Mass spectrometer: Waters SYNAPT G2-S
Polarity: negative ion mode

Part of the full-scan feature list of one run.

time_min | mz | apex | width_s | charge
6.03 | 382.891 | 4.2e2 | 9 | -
6.04 | 424.154 | 8.4e2 | 7 | -
6.04 | 229.108 | 7.1e2 | 6 | -
6.07 | 568.254 | 2.0e3 | 6 | -
6.07 | 582.269 | 1.5e3 | 10 | -
6.07 | 243.089 | 1.0e3 | 6 | -
6.07 | 251.092 | 7.2e2 | 7 | -
6.07 | 199.098 | 5.9e2 | 7 | -
6.07 | 582.880 | 5.5e2 | 37 | -
6.07 | 290.948 | 4.3e2 | 16 | -
6.09 | 216.124 | 7.6e2 | 5 | -
6.09 | 149.061 | 4.0e2 | 6 | -
6.11 | 417.118 | 3.9e3 | 7 | 1
6.11 | 144.046 | 2.6e3 | 6 | -
6.11 | 272.054 | 2.3e3 | 5 | 1
6.11 | 165.979 | 2.1e3 | 5 | -
6.11 | 439.100 | 2.0e3 | 7 | 1
6.11 | 351.017 | 1.4e3 | 7 | 1
6.11 | 358.089 | 7.7e2 | 9 | -
6.11 | 507.088 | 6.3e2 | 7 | -
6.11 | 340.041 | 5.2e2 | 4 | -
6.11 | 513.273 | 4.4e2 | 12 | -
6.12 | 204.066 | 4.1e3 | 5 | 1
6.12 | 160.077 | 1.2e3 | 5 | -
6.12 | 404.995 | 5.3e2 | 10 | -
6.14 | 515.286 | 2.7e3 | 9 | -
6.14 | 516.281 | 1.0e3 | 8 | 1
6.14 | 411.012 | 7.4e2 | 10 | -
6.14 | 330.879 | 4.8e2 | 23 | -
6.16 | 676.334 | 2.9e3 | 3 | 1
6.16 | 351.217 | 1.0e3 | 4 | -
6.16 | 367.049 | 8.7e2 | 11 | -
6.16 | 315.099 | 6.1e2 | 6 | -
6.18 | 241.087 | 1.5e3 | 9 | -
6.18 | 479.000 | 7.2e2 | 9 | -
6.18 | 352.057 | 6.2e2 | 13 | -
6.18 | 546.986 | 5.9e2 | 11 | -
6.18 | 189.113 | 5.0e2 | 7 | -
6.18 | 135.046 | 4.3e2 | 6 | -
6.19 | 389.030 | 1.7e3 | 11 | 1
